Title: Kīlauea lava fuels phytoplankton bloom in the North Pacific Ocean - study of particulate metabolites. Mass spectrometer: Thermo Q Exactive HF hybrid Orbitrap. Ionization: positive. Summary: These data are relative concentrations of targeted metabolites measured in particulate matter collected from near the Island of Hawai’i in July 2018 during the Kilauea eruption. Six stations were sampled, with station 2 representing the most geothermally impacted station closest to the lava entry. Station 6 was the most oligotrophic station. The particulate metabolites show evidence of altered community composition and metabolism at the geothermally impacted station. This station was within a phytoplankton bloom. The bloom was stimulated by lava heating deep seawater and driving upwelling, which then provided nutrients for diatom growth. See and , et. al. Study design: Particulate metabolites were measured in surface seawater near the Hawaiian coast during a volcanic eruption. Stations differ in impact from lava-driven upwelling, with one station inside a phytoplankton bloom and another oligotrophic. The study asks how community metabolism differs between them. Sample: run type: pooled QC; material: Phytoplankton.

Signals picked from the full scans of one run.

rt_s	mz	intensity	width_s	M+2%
730	166.899	3.7e4	4	-
730	139.103	3.2e4	4	-
730	210.035	3.1e4	20	-
730	124.087	3.0e5	151	-
730	103.034	3.7e4	20	-
730	213.018	3.2e4	30	-
731	138.932	4.3e4	4	-
731	214.987	6.9e4	108	-
731	143.060	3.1e5	129	-
731	144.891	6.5e4	1	-
732	109.960	3.9e4	6	-
732	109.102	3.1e4	46	-
732	110.522	5.6e5	2	-
732	390.313	4.4e4	3	-
732	195.102	3.6e4	12	-
732	97.515	3.1e4	11	-
733	428.337	7.2e4	5	-
734	94.066	1.7e5	97	-
734	309.326	3.7e4	4	-
734	354.337	3.1e4	3	-
734	102.092	1.2e5	24	-
734	102.301	3.5e4	5	-
734	144.532	3.5e4	14	-
734	145.434	3.1e4	14	-
735	110.522	5.2e5	5	-
735	218.975	9.7e4	1	-
736	130.533	3.4e5	12	-
736	407.213	3.7e4	2	-
736	95.044	2.7e5	5	-
736	197.993	3.3e4	5	-
737	124.087	3.1e5	19	-
739	98.512	3.5e5	13	-
740	95.044	2.4e5	3	-
741	304.690	4.3e4	19	-
741	214.254	3.8e4	3	-
742	199.014	1.8e5	420	-
742	102.092	1.1e5	4	-
742	101.980	8.2e4	6	-
742	122.476	5.8e4	5	-
742	122.620	4.7e4	4	-
742	213.925	3.4e4	6	-
743	284.295	2.7e5	4	-
743	211.984	1.6e5	341	-
744	102.088	8.9e4	2	-
744	145.074	7.2e4	5	-
744	122.618	6.2e4	6	-
744	131.035	5.1e4	50	-
744	214.252	3.9e4	2	-
744	139.104	3.5e4	5	-
744	138.932	3.3e4	6	-
745	98.512	3.3e5	6	-
747	110.522	5.4e5	12	-
747	99.014	3.3e4	38	-
749	93.045	3.3e4	41	-
750	105.045	1.2e5	7	-
752	95.044	3.3e5	66	-
752	143.011	1.7e5	2	-
753	110.522	5.5e5	7	-
753	310.310	5.8e4	3	-
754	102.088	1.2e5	2	-
754	102.092	1.1e5	12	-
754	144.890	8.2e4	4	-
754	122.618	7.7e4	6	-
754	139.104	4.4e4	9	-
754	167.126	3.3e4	8	-
754	193.063	3.2e4	15	-
755	101.981	9.6e4	3	-
755	147.074	3.1e4	16	-
756	145.073	9.4e4	8	-
756	102.088	8.7e4	7	-
756	110.081	3.3e4	8	-
756	132.035	6.3e4	8	-
756	226.180	3.1e4	3	-
756	105.045	1.2e5	6	-
756	138.933	3.2e4	4	-
757	228.196	4.6e4	4	-
757	199.008	3.8e4	155	-
758	110.522	5.2e5	3	-
758	124.044	4.0e4	23	-
759	101.980	1.4e5	3	-
759	144.890	1.1e5	3	-
759	122.476	9.8e4	3	-
759	213.926	6.3e4	4	-
759	145.076	6.1e4	2	-
759	109.959	5.3e4	4	-
759	146.886	5.3e4	3	-
759	122.620	4.9e4	5	-
759	166.899	3.7e4	8	-
759	165.071	5.1e4	22	-
759	138.931	4.6e4	4	-
759	102.301	3.0e4	8	-
760	119.086	3.0e4	10	-
762	297.279	1.0e5	3	-
762	674.463	5.3e5	3	9
762	657.436	9.4e4	3	-
762	323.185	4.1e4	3	-
762	679.418	4.0e4	2	-
762	489.249	3.9e4	2	-
762	90.009	3.4e4	4	-
762	348.195	3.4e4	2	-
762	97.515	3.1e4	18	-
763	545.311	9.8e4	3	-
763	601.374	5.0e4	3	-
763	267.123	3.2e4	2	-
763	303.884	3.1e4	4	-
763	110.522	4.7e5	6	-
763	112.018	2.7e5	93	-
763	105.045	1.2e5	8	-
763	132.035	6.7e4	3	-
763	494.812	5.1e4	3	-
763	535.839	5.0e4	4	-
763	228.933	4.3e4	2	-
764	124.544	3.4e5	128	-
764	338.342	2.2e5	3	-
764	228.196	1.3e5	4	-
764	125.045	5.4e4	96	-
764	226.180	3.9e4	5	-
765	384.347	3.2e5	3	-
765	244.191	4.1e4	4	-
765	209.154	3.5e4	9	-
766	119.069	3.2e5	75	-
766	102.092	1.2e5	10	-
766	110.522	4.8e5	1	-
766	132.035	4.3e4	1	-
767	218.974	9.0e4	2	-
767	130.533	3.8e5	59	-
767	182.040	3.1e4	39	-
768	101.071	2.0e5	186	-
769	324.843	8.9e4	274	-
769	115.059	3.5e4	26	-
770	95.050	8.4e4	54	-
771	105.045	1.1e5	2	-
771	145.074	6.2e4	7	-
772	474.314	1.1e5	3	-
773	110.522	4.8e5	8	-
773	105.045	1.2e5	5	-
776	102.092	1.1e5	4	-
776	110.522	4.8e5	4	-
776	119.069	2.9e5	11	-
777	371.316	6.1e4	3	-
777	112.038	3.3e4	15	-
777	132.035	4.8e4	15	-
777	145.076	3.5e4	8	-
778	214.943	3.9e5	239	-
778	102.092	1.1e5	2	-
780	110.522	4.7e5	5	-
781	105.045	1.2e5	5	-
781	101.980	8.7e4	4	-
781	144.890	7.7e4	4	-
781	122.476	6.3e4	3	-
781	146.886	3.5e4	6	-
782	102.092	1.2e5	6	-
782	392.830	3.4e4	66	-
783	105.045	1.1e5	2	-
784	90.009	3.8e4	2	-
785	145.434	3.1e4	16	-
786	105.045	1.1e5	2	-
786	145.075	5.2e4	2	-
787	110.522	4.6e5	4	-
787	391.284	3.5e5	4	-
787	102.091	1.3e5	4	-
787	109.960	3.9e4	10	-
787	138.932	3.8e4	7	-
787	535.839	3.3e4	6	-
788	130.159	3.4e4	182	-
789	110.522	4.5e5	2	-
789	216.940	2.7e5	239	-
789	209.987	2.5e5	511	-
789	105.045	1.2e5	4	-
790	628.194	3.3e4	2	-
790	213.924	4.1e4	4	-
790	417.703	3.0e4	128	-
790	145.075	5.8e4	4	-
791	102.088	7.5e4	2	-
791	214.256	3.9e4	6	-
791	145.074	7.5e4	7	-
791	122.618	6.1e4	8	-
791	147.074	3.4e4	20	-
792	110.522	4.9e5	7	-
792	122.620	4.6e4	4	-
792	394.827	4.3e4	106	-
792	122.477	5.6e4	3	-
792	133.530	3.5e4	19	-
793	101.981	8.4e4	5	-
793	144.891	7.7e4	2	-
793	146.886	3.7e4	17	-
793	98.513	2.6e5	12	-
793	105.045	1.3e5	6	-
794	102.092	1.1e5	5	-
794	129.536	3.3e4	19	-
794	100.113	1.8e5	9	-
797	401.731	3.0e4	101	-
798	235.869	7.0e4	216	-
798	90.009	3.2e4	23	-
799	110.522	4.4e5	3	-
799	98.512	2.5e5	3	-
799	170.469	3.3e4	5	-
800	293.930	5.7e4	183	-
800	109.524	4.7e4	12	-
800	110.522	4.4e5	6	-
801	105.045	1.2e5	4	-
803	494.812	4.1e4	9	-
803	535.838	6.4e4	3	-
803	228.933	4.2e4	7	-
803	303.884	3.3e4	5	-
804	105.045	1.2e5	2	-
804	92.037	4.3e5	336	-
805	98.513	2.6e5	64	-
806	110.522	4.3e5	4	-
806	119.069	2.8e5	49	-
806	102.089	6.0e4	3	-
806	145.075	5.5e4	3	-
806	144.890	7.6e4	5	-
806	101.980	7.1e4	5	-
806	122.618	4.9e4	2	-
807	102.092	1.1e5	10	-
807	144.532	3.4e4	26	-
808	100.113	1.6e5	7	-
808	189.060	3.6e4	25	-
809	419.316	4.3e4	8	-
810	144.890	1.1e5	3	-
810	101.980	1.0e5	5	-
810	145.075	6.4e4	3	-
811	102.088	7.0e4	3	-
811	213.926	5.7e4	3	-
811	146.887	5.3e4	3	-
811	109.960	3.9e4	4	-
811	138.932	3.4e4	16	-
811	145.434	3.2e4	20	-
811	110.081	3.2e4	10	-
811	102.092	9.4e4	4	-
812	132.035	4.0e4	14	-
814	102.092	1.1e5	2	-
815	110.522	4.2e5	17	-
815	102.092	1.1e5	3	-
816	105.045	1.3e5	10	-
816	535.839	8.3e4	3	-
816	228.933	5.0e4	4	-
816	143.562	4.9e4	38	-
818	122.476	6.0e4	7	-
818	109.960	3.1e4	3	-
818	91.030	1.5e5	204	-
818	102.092	1.2e5	4	-
819	143.060	2.7e5	111	-
819	481.473	3.5e4	3	-
820	230.916	3.3e4	66	-
820	145.073	6.6e4	2	-
820	102.088	5.6e4	2	-
820	122.618	4.8e4	2	-
820	147.073	3.3e4	5	-
820	132.035	4.0e4	6	-
825	105.045	1.2e5	9	-
826	130.533	2.8e5	2	-
826	102.092	1.1e5	5	-
826	91.030	1.5e5	36	-
826	305.806	3.0e4	125	-
827	477.294	1.1e5	3	-
828	494.320	8.6e4	3	-
829	130.533	3.2e5	18	-
829	105.045	1.2e5	5	-
829	165.071	4.5e4	43	-
832	105.045	1.3e5	9	-
833	110.522	3.8e5	16	-
833	531.408	9.1e4	3	-
834	111.522	4.6e4	5	-
834	179.126	3.4e4	9	-
835	143.562	5.4e4	18	-
836	231.875	2.0e5	256	-
836	145.076	6.4e4	4	-
836	122.620	4.4e4	4	-
836	101.981	7.5e4	4	-
836	125.045	4.1e4	12	-
837	145.073	8.4e4	3	-
837	102.088	6.7e4	3	-
837	122.618	5.1e4	3	-
837	214.253	4.3e4	6	-
837	147.073	3.7e4	6	-
837	144.890	9.5e4	5	-
837	101.980	7.8e4	3	-
837	122.476	6.2e4	5	-
837	146.887	4.4e4	5	-
838	123.551	6.2e4	34	-
839	102.092	1.1e5	4	-
841	105.045	1.1e5	2	-
842	102.092	1.1e5	11	-
842	213.924	4.8e4	4	-
843	509.505	7.5e4	4	-
844	670.467	3.6e4	3	-
846	110.522	3.4e5	4	-
847	308.865	4.1e4	131	-
847	101.980	4.9e4	8	-
847	145.073	5.7e4	2	-
847	122.618	3.4e4	6	-
847	214.253	3.2e4	5	-
848	143.562	4.5e4	52	-
848	122.476	4.1e4	5	-
848	146.886	3.1e4	2	-
849	100.113	1.8e5	44	-
850	537.536	6.2e4	16	-
850	153.127	3.2e4	12	-
850	119.069	2.6e5	17	-
851	94.066	1.8e5	23	-
851	105.045	1.3e5	12	-
852	130.533	2.8e5	19	-
852	132.035	4.4e4	33	-
853	100.113	1.8e5	3	-
853	146.886	3.3e4	8	-
853	145.076	3.0e4	3	-
853	105.045	1.2e5	2	-
854	110.522	3.4e5	9	-
854	111.522	4.1e4	20	-
857	312.859	3.2e4	162	-
857	536.166	2.6e5	3	28
857	132.056	4.4e4	215	-
857	144.532	3.1e4	18	-
857	129.536	3.2e4	11	-
858	110.522	3.4e5	8	-
858	102.092	1.1e5	2	-
860	327.794	3.1e4	27	-
860	105.045	1.4e5	7	-
860	306.765	3.5e4	128	-
862	144.891	6.9e4	3	-
862	101.981	3.9e4	4	-
862	122.477	3.6e4	3	-
862	144.890	8.8e4	5	-
862	122.476	4.3e4	12	-
863	105.045	1.3e5	2	-
864	145.073	5.5e4	6	-
864	214.252	3.5e4	6	-
864	310.862	4.6e4	104	-
864	698.499	3.9e4	2	-
864	213.925	4.9e4	5	-
864	146.886	3.9e4	11	-
864	347.792	3.1e4	97	-
865	119.069	2.9e5	37	-
866	130.533	2.5e5	25	-
866	94.066	1.7e5	23	-
866	559.518	1.1e5	4	-
866	582.594	4.8e4	4	-
866	111.522	4.6e4	9	-
867	102.092	1.1e5	9	-
867	91.030	1.5e5	12	-
867	145.074	7.5e4	2	-
867	214.255	4.9e4	3	-
867	547.399	4.7e4	3	-
867	122.619	3.9e4	3	-
867	147.074	3.5e4	9	-
867	110.522	3.0e5	9	-
868	100.113	1.9e5	15	-
868	105.045	1.3e5	4	-
868	93.041	3.7e4	193	-
869	233.872	2.0e5	257	-
870	102.092	1.1e5	2	-
870	95.061	8.5e4	285	-
870	214.252	3.2e4	8	-
871	102.092	1.1e5	2	-
872	91.030	1.5e5	2	-
873	109.023	2.6e5	50	-
873	132.035	4.2e4	27	-
874	565.567	5.9e4	16	-
874	308.763	5.4e4	149	-
875	105.045	1.3e5	4	-
875	102.092	1.1e5	4	-
876	110.522	2.7e5	2	-
877	111.522	3.4e4	6	-
877	102.092	1.2e5	2	-
877	95.050	4.6e4	4	-
877	105.045	1.3e5	4	-
878	520.437	6.7e4	3	-
878	145.075	4.0e4	4	-
878	110.522	2.7e5	3	-
878	291.830	1.2e5	230	-
879	144.890	7.4e4	4	-
879	213.925	3.7e4	4	-
879	146.887	3.5e4	4	-
879	122.476	3.4e4	4	-
880	512.504	7.4e4	6	-
880	123.551	4.9e4	32	-
881	110.522	2.5e5	1	-
881	100.113	1.8e5	12	-
881	513.507	3.3e4	6	-
881	91.030	1.5e5	12	-
882	111.522	3.6e4	23	-
882	110.522	2.6e5	25	-
882	214.253	3.1e4	8	-
883	349.789	4.7e4	126	-
884	289.833	9.2e4	206	-
885	612.183	3.2e4	2	-
885	102.092	1.1e5	2	-
885	610.184	7.3e4	3	-
886	105.045	1.3e5	7	-
887	587.549	8.9e4	4	-
887	610.625	4.5e4	5	-
888	145.073	6.3e4	3	-
888	102.092	1.1e5	8	-
888	144.890	7.1e4	5	-
888	101.980	3.5e4	5	-
888	145.076	3.3e4	3	-
889	366.721	3.1e4	70	-
889	105.045	1.3e5	9	-
